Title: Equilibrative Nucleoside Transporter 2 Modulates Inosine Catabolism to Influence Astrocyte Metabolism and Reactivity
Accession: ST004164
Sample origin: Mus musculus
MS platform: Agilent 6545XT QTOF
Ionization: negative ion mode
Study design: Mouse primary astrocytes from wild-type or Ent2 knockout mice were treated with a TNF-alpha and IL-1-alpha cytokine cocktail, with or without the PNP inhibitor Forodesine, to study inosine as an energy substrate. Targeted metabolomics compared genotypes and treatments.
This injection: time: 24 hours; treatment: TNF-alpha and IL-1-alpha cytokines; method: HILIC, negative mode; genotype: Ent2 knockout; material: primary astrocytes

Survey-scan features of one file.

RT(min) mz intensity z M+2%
11.51 396.9 4.9e2 - -
11.51 372.1 4.8e2 - -
11.51 623.1 4.1e2 - -
11.51 259.6 1.3e3 - -
11.51 471.3 3.9e2 - -
11.53 435.1 3.0e3 1 -
11.54 426.1 7.2e2 - -
11.55 189.0 8.2e2 - -
11.55 381.7 4.6e2 - -
11.55 451.8 4.4e2 - -
11.55 617.5 3.7e2 - -
11.56 471.3 3.9e2 - -
11.59 484.1 7.2e2 - -
11.59 272.1 4.6e2 - -
11.60 469.1 6.2e2 - -
11.60 466.9 6.1e2 - -
11.61 544.8 4.7e2 - -
11.61 344.0 4.7e2 - -
11.61 79.0 4.1e2 - -
11.61 303.5 8.4e2 - -
11.61 234.0 7.6e2 - -
11.61 347.1 4.2e2 - -
11.62 120.0 5.4e2 - -
11.63 462.5 5.9e2 - -
11.64 489.4 6.3e2 - -
11.64 467.1 6.1e2 - -
11.64 469.4 4.1e2 - -
11.64 490.1 4.1e2 - -
11.65 208.0 5.9e2 - -
11.65 451.6 4.6e2 - -
11.66 281.5 4.7e2 - -
11.68 120.0 5.8e2 - -
11.68 456.0 5.3e2 - -
11.68 471.3 4.0e2 - -
11.69 468.7 5.1e2 - -
11.69 373.1 4.3e2 - -
11.70 483.7 1.1e3 - -
11.70 252.0 8.7e2 - -
11.70 463.0 6.6e2 - -
11.70 617.1 5.3e2 - -
11.71 381.7 4.2e2 - -
11.71 550.4 5.2e2 - -
11.71 272.1 4.1e2 - -
11.71 411.1 3.9e2 - -
11.73 416.1 5.9e2 - -
11.75 483.1 4.4e2 - -
11.76 120.0 5.8e2 - -
11.77 467.3 5.0e2 - -
11.79 477.7 8.6e2 - -
11.79 608.1 4.9e2 - -
11.79 456.3 3.9e2 - -
11.82 147.0 1.0e3 - -
11.82 234.0 9.8e2 - -
11.82 463.1 6.8e2 - -
11.83 477.4 5.1e2 - -
11.84 622.8 4.7e2 - -
11.84 484.4 3.8e2 - -
11.85 417.1 5.9e2 - -
11.91 120.0 5.3e2 - -
11.92 456.1 4.9e2 - -
11.93 463.4 4.6e2 - -
11.94 451.6 3.9e2 - -
11.99 456.3 3.9e2 - -
11.99 456.1 3.7e2 - -
12.01 489.7 5.2e2 - -
12.02 78.9 4.0e2 - -
12.05 463.0 6.5e2 - -
12.05 146.0 1.1e4 - -
12.13 478.1 6.6e2 - -
12.15 78.0 3.8e2 - -
12.16 120.0 4.6e2 - -
12.21 489.7 4.5e2 - -
12.23 100.9 5.9e3 - -
12.23 463.1 5.7e2 - -
12.23 85.0 4.8e2 - -
12.26 98.9 2.2e4 - -
12.27 83.0 1.3e3 - -
12.28 463.0 3.9e2 - -
12.31 463.0 3.9e2 - -
12.35 462.6 3.9e2 - -
12.38 463.0 5.0e2 - -
12.40 80.9 4.0e2 - -
12.44 462.9 4.9e2 - -
12.47 477.4 4.5e2 - -
12.48 62.0 3.9e2 - -
12.55 463.0 4.0e2 - -
12.61 66.0 1.6e3 - -
12.67 190.0 5.2e3 - -
12.83 234.0 1.6e3 - -
12.92 78.9 3.8e2 - -
13.11 69.0 3.9e2 - -
13.30 147.0 7.3e2 - -
13.64 73.0 4.7e2 - -
13.65 147.0 4.3e2 - -
14.03 87.0 4.4e2 - -
14.92 157.0 4.1e2 - -
15.08 73.0 4.1e2 - -
15.19 99.0 4.2e2 - -
15.69 73.0 4.0e2 - -
15.69 157.0 3.7e2 - -
